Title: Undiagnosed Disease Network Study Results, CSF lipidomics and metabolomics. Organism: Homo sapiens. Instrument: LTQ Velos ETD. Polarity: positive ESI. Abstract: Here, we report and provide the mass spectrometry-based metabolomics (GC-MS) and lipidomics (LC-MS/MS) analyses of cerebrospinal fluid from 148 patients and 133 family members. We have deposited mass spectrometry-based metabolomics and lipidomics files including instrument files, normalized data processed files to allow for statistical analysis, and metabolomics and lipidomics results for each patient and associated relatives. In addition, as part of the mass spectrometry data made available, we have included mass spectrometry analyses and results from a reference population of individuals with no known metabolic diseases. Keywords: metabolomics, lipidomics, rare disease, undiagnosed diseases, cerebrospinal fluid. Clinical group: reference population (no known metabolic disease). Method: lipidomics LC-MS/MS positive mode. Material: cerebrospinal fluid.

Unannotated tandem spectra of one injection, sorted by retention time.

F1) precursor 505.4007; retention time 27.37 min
strong (>30%): 253.139 445.336 447.252 487.361 488.301 497.130
medium (5-30%): 254.138 269.196 283.323 375.258 399.006 417.229 420.185 429.464 446.213 461.499 463.862 469.376

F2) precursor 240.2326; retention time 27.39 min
strong (>30%): 164.177 180.149 181.199
medium (5-30%): 142.122 155.181 168.169 183.233 194.168 222.205 223.198

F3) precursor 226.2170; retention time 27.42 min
strong (>30%): 141.114 166.110 167.180
medium (5-30%): 72.075 123.086 140.162 150.147 168.210 180.154 184.164 209.248
weak (<5%): 155.184 182.207

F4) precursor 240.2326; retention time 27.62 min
strong (>30%): 100.094 180.151 181.163
medium (5-30%): 140.124 154.139 164.088 183.200 222.181 223.245
weak (<5%): 114.111 136.167 143.152 178.191 194.163 204.143

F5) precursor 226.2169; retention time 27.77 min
strong (>30%): 100.110 141.122 166.130 167.172
medium (5-30%): 140.184 150.145 155.141 208.230
weak (<5%): 128.167 194.126

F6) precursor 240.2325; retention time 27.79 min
strong (>30%): 100.110 141.120 180.165 181.189
medium (5-30%): 155.200 164.139 194.168 222.153 223.220
weak (<5%): 179.184

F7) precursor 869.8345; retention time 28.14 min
strong (>30%): 582.552 584.568
medium (5-30%): 95.086
weak (<5%): 97.101 109.101 251.237 253.255

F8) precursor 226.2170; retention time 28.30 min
strong (>30%): 86.067 100.108 141.106 166.097 167.183
medium (5-30%): 123.129 127.129 140.060 150.101 168.163 169.218 184.223 208.163 209.144
weak (<5%): 121.979 126.111 136.143 165.099

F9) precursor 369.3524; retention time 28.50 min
strong (>30%): 135.088 147.128 149.139 161.146 175.161 189.180 203.155 215.199 229.185 233.217 243.208 257.223 259.223 273.256 287.246
medium (5-30%): 205.197 219.191 247.207

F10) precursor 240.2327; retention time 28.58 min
strong (>30%): 100.105 180.144 181.216
medium (5-30%): 123.167 142.128 154.148 164.127 183.127 222.167 223.244
weak (<5%): 124.078 150.171 166.209 194.155 198.247

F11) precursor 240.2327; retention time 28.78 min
strong (>30%): 180.116 181.182
medium (5-30%): 72.060 123.115 136.173 141.168 155.057 164.151 169.154 179.185 182.233 183.230 222.219 223.207
weak (<5%): 124.116 138.164 143.174 194.128

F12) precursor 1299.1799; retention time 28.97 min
strong (>30%): 1299.189
medium (5-30%): 1280.219
weak (<5%): 632.239 673.799 674.722 931.442 1149.653 1235.327 1236.288 1239.650 1262.793 1266.244 1268.305 1276.808 1281.552 1283.493

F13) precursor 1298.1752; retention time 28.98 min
strong (>30%): 673.751 1267.111 1279.060
medium (5-30%): 713.487 850.898 1043.858 1205.232 1208.056 1213.398 1237.823 1239.916 1249.022 1256.145 1262.746 1266.141 1280.218 1280.985 1282.126

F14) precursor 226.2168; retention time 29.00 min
strong (>30%): 86.118 100.118 141.134 150.173 166.076 167.148
medium (5-30%): 140.153 168.175 169.208 184.098 208.182 209.264
weak (<5%): 98.081 136.085 152.199 190.114

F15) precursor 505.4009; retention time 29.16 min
strong (>30%): 445.252 447.211 487.353 488.351 496.905 497.522
medium (5-30%): 355.030 357.186 375.314 387.231 404.175 411.258 417.344 421.040 429.281 446.255 448.366 489.047

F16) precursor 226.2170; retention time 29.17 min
strong (>30%): 226.219
medium (5-30%): 86.092 141.138 166.087 167.163 168.219
weak (<5%): 101.135 140.179 150.124 152.160 165.135 180.193 184.203 209.244

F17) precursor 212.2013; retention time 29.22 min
strong (>30%): 72.087 100.126 141.094 152.104 153.110 154.150 194.125
medium (5-30%): 108.090 123.146 124.092 126.169 127.136 136.113 142.189 169.183 170.218 180.154 195.130

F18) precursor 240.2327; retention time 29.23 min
strong (>30%): 100.113 180.109 181.168
medium (5-30%): 86.121 141.109 154.188 155.151 182.228 183.187 222.190 223.170
weak (<5%): 124.135 137.176 140.173 179.112 194.164 198.171

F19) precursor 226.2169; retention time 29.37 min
strong (>30%): 86.075 100.089 141.175 166.112 167.142
medium (5-30%): 150.178 168.167 184.221 208.255 209.076
weak (<5%): 127.120 128.146 136.039 140.176 143.160 152.183 165.120 180.191

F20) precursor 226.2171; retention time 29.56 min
strong (>30%): 86.106 100.104 141.133 166.106 167.153
medium (5-30%): 72.103 140.134 150.147 155.149 168.162 169.213 184.177 208.213
weak (<5%): 125.134 180.159 185.136 197.957

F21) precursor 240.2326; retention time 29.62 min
strong (>30%): 180.088 182.156 223.257
medium (5-30%): 124.115 136.167 140.056 155.127 168.210 178.976 183.192 198.211
weak (<5%): 138.135

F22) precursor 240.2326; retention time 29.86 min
strong (>30%): 240.233
medium (5-30%): 100.093 180.114 181.144
weak (<5%): 82.993 124.125 136.122 142.166 143.191 154.171 164.139 178.082 179.186 182.154 183.213 198.212 222.220 223.207

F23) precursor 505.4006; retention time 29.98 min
strong (>30%): 447.150 487.295 488.360 497.097
medium (5-30%): 283.206 350.979 389.130 417.350 419.929 421.128 429.277 431.205 445.226 446.021 448.021 461.221 469.195 475.268

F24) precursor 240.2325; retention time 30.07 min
strong (>30%): 240.230
medium (5-30%): 100.069 141.120 180.171 181.186
weak (<5%): 86.097 123.087 140.157 154.169 155.172 169.197 179.203 182.144 183.173 194.236 198.252 222.180 223.220

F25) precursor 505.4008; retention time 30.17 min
strong (>30%): 487.375 488.387 497.063
medium (5-30%): 220.943 321.086 373.258 417.116 420.034 421.106 423.125 429.279 445.326 447.287 469.266
weak (<5%): 277.091 367.323 390.052 461.306

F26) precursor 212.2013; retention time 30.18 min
strong (>30%): 86.094 141.149 152.125
medium (5-30%): 123.105 154.190 194.193 195.249
weak (<5%): 58.050 108.115 109.078 136.097 166.141 169.205 178.040 193.166

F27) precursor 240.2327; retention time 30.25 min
strong (>30%): 100.126 180.146 181.170
medium (5-30%): 141.115 154.199 164.185 179.093 182.202 183.215 222.240 223.273
weak (<5%): 136.146 142.086 198.228

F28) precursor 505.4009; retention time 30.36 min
strong (>30%): 445.134 447.256 487.394 488.296 497.093
medium (5-30%): 229.975 329.320 347.353 355.956 417.320 420.924 423.087 424.323 431.172 446.230 463.430 469.339 489.057

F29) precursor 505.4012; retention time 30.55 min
strong (>30%): 445.218 447.266 487.544 488.399 497.273
medium (5-30%): 355.100 387.173 403.290 417.201 421.016 423.095 443.444 446.295 461.177 463.216 464.334 470.473 499.503

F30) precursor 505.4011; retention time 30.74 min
strong (>30%): 487.410 496.896 505.395
medium (5-30%): 393.020 420.180 421.089 422.975 431.318 445.209 446.105 447.275 461.230 488.378 497.546
weak (<5%): 387.193 448.293 464.232 469.218

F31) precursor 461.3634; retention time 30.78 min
strong (>30%): 85.110 99.082 141.107 155.088 289.082 303.164 307.162 321.185
medium (5-30%): 83.083 149.021 401.214 403.189 443.312
weak (<5%): 301.219 329.185 379.006 444.340 452.976

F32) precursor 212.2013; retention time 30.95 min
strong (>30%): 72.065 100.094 141.145 152.119 153.091
medium (5-30%): 123.160 124.117 126.146 127.119 154.190 155.146 169.190 170.150 183.888 194.233 195.196
weak (<5%): 136.165 142.143

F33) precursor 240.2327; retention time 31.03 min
strong (>30%): 100.082 180.074 181.184
medium (5-30%): 86.106 141.123 154.186 155.172 164.126 169.221 179.227 183.170 194.134 198.193 222.256 223.251
weak (<5%): 124.075 136.135 142.167

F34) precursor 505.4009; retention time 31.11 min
strong (>30%): 497.068 505.408
medium (5-30%): 445.209 447.145 448.151 461.343 463.273 487.337 488.268
weak (<5%): 356.046 405.172 417.475 420.049 420.965 423.139 433.232 459.407 469.308

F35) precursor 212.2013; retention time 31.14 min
strong (>30%): 100.129 212.198
medium (5-30%): 123.162 141.157 152.128 153.119 194.212 195.230
weak (<5%): 58.044 113.129 124.157 140.110 166.204 170.118 171.088 179.203 184.226 193.212

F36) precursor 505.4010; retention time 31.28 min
strong (>30%): 445.231 447.253 487.395 488.316 496.809 497.488
medium (5-30%): 139.026 354.988 355.893 375.321 387.411 417.283 419.715 421.332 423.356 446.126 448.201 463.378

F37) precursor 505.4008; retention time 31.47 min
strong (>30%): 445.352 447.143 487.305 488.257 497.130
medium (5-30%): 329.284 345.219 373.209 387.171 392.950 418.730 419.971 421.108 423.105 446.314 461.052 469.358 475.364

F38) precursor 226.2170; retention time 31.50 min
strong (>30%): 86.119 100.113 141.128 166.091 167.174
medium (5-30%): 123.106 150.125 168.192 169.166 208.188 209.258
weak (<5%): 126.114 127.059 165.083

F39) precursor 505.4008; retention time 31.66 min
strong (>30%): 445.217 447.333 488.404 496.856
medium (5-30%): 329.277 355.399 387.190 417.346 420.128 421.073 423.063 428.058 433.462 462.487 463.543 470.157 486.479 497.543

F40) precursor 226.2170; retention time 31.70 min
strong (>30%): 86.089 100.069 141.185 166.100 167.162
medium (5-30%): 72.033 123.064 168.142 169.206 184.231 208.185 209.206
weak (<5%): 155.100 165.058

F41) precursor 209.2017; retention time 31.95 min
strong (>30%): 124.109 139.105 149.022 152.124 167.139 182.225 191.109
medium (5-30%): 135.149 166.216 168.046 181.159
weak (<5%): 163.201

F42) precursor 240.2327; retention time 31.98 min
strong (>30%): 240.235
medium (5-30%): 100.109 141.101 180.155 181.185
weak (<5%): 123.155 137.183 140.161 142.160 155.190 168.160 179.165 183.210 198.245 222.279 223.130

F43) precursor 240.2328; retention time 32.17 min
strong (>30%): 100.118 180.134 181.191
medium (5-30%): 123.137 141.131 155.204 168.171 183.236 198.155 222.261 223.254
weak (<5%): 136.165 179.132

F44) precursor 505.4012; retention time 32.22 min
strong (>30%): 445.250 447.224 487.433 488.324 496.859 497.553
medium (5-30%): 253.035 355.175 387.160 417.202 420.296 421.121 423.014 446.125 448.171 459.476 462.920 469.231

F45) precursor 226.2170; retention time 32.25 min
strong (>30%): 86.095 100.117 141.111 166.100 167.176
medium (5-30%): 150.094 168.197 169.209 184.238 208.110 209.124
weak (<5%): 126.160 127.149 139.959 165.054 179.956

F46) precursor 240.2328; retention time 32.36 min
strong (>30%): 100.121 180.086 181.173
medium (5-30%): 123.147 136.003 141.155 154.161 164.214 168.112 169.087 182.179 198.152 222.156 223.271
weak (<5%): 124.150 138.092 179.085 194.247

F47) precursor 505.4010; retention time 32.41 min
strong (>30%): 447.273 487.396 497.127
medium (5-30%): 235.086 319.313 329.228 393.141 417.308 420.040 420.987 423.008 431.202 445.379 446.364 448.164 461.360 469.316 488.424

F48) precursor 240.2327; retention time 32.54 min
strong (>30%): 100.132 180.129
medium (5-30%): 86.113 123.124 141.150 142.129 154.188 182.165 183.179 198.170 222.261 223.204
weak (<5%): 136.141 138.133 140.146 162.098

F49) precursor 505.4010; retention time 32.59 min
strong (>30%): 445.146 447.277 487.391 488.315 496.836 497.441
medium (5-30%): 379.314 387.086 391.283 393.443 401.396 413.341 417.396 421.035 423.042 446.042 461.297 469.294

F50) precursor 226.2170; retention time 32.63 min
strong (>30%): 100.140 141.085 166.114 167.196
medium (5-30%): 72.001 123.163 150.104 165.172 168.151 208.146 209.180
weak (<5%): 127.033 184.160 185.023 198.168

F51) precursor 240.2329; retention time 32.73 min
strong (>30%): 100.118 180.128 181.206
medium (5-30%): 141.176 164.158 168.212 179.105 182.224 183.159 222.257 223.181
weak (<5%): 72.101 169.198 194.111 198.227 207.260

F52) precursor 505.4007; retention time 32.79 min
strong (>30%): 445.358 447.278 487.282 488.314 497.134
medium (5-30%): 373.245 379.178 387.130 399.915 418.502 420.081 421.103 423.063 431.416 444.669 446.397 448.232 461.387

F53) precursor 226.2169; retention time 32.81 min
strong (>30%): 86.118 100.115 141.110 166.119 167.154
medium (5-30%): 123.142 150.118 168.190 184.137 208.260 209.109
weak (<5%): 68.954 126.120 136.133 140.161 155.068 180.207 192.229

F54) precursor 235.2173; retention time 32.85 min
strong (>30%): 175.008 217.211
medium (5-30%): 111.055 113.093 118.110 123.156 136.068 161.100 164.158 176.063 177.159 179.071 189.196 193.101 207.087

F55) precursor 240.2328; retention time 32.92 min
strong (>30%): 100.094 180.109 181.168
medium (5-30%): 123.090 141.128 154.175 155.111 164.194 183.169 198.193 222.188 223.227
weak (<5%): 136.152 138.172 142.117 179.213 183.931 194.161

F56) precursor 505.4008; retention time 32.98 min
strong (>30%): 447.129 487.320 488.440 496.938
medium (5-30%): 355.180 355.923 417.351 420.126 421.102 422.848 429.324 431.162 445.284 446.002 448.004 459.114 463.047 475.532

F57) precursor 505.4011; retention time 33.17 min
strong (>30%): 447.242 487.366 496.784
medium (5-30%): 287.203 356.016 420.125 420.996 423.390 424.040 429.279 445.342 448.149 459.348 461.174 471.358 473.493 488.427 497.515

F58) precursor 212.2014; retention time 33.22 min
strong (>30%): 86.101 100.137 141.141 152.141
medium (5-30%): 108.147 123.165 153.109 154.107 195.183
weak (<5%): 58.066 112.118 124.147 138.168 142.187 179.215

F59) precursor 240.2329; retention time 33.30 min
strong (>30%): 100.101 141.162 180.127 181.196
medium (5-30%): 154.107 155.145 164.148 169.179 182.187 198.230 222.126 223.229
weak (<5%): 124.154 178.130 194.174

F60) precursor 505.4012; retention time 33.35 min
strong (>30%): 445.117 447.140 487.459 488.345 496.928
medium (5-30%): 252.987 259.097 344.303 355.094 375.280 391.406 420.219 423.110 429.517 431.118 446.018 469.469 497.557

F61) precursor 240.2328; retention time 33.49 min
strong (>30%): 180.124 181.221
medium (5-30%): 123.157 164.159 222.151 223.203
weak (<5%): 124.081 136.167 137.973 140.158 142.149 170.189 194.219 206.161

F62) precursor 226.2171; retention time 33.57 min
strong (>30%): 100.107 141.124 166.086 167.172
medium (5-30%): 165.161 168.156 169.136 184.238 208.234 209.238
weak (<5%): 124.141 127.156 136.123 155.089 184.955

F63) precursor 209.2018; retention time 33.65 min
strong (>30%): 149.064 152.139 167.039 191.145 192.245
medium (5-30%): 138.181 153.122 166.188 167.999 181.067 206.249

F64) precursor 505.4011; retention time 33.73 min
strong (>30%): 355.182 445.058 447.241 487.365 496.880
medium (5-30%): 301.214 387.192 417.261 420.089 421.071 431.111 446.138 448.323 461.500 467.439 469.209 488.308 497.544

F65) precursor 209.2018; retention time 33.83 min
strong (>30%): 124.075 139.085 149.088 152.104 167.126 182.196 191.090 192.167
medium (5-30%): 125.165 153.172 182.822

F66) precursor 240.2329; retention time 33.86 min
strong (>30%): 100.085 180.077 181.158
medium (5-30%): 141.166 154.141 164.132 169.210 182.206 183.175 198.222 222.147 223.181
weak (<5%): 69.100 136.014 142.166 179.117

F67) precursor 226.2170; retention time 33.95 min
strong (>30%): 141.139 166.061 167.176
medium (5-30%): 72.101 155.177 168.192 208.223 209.256
weak (<5%): 127.093 143.123 184.209 185.062
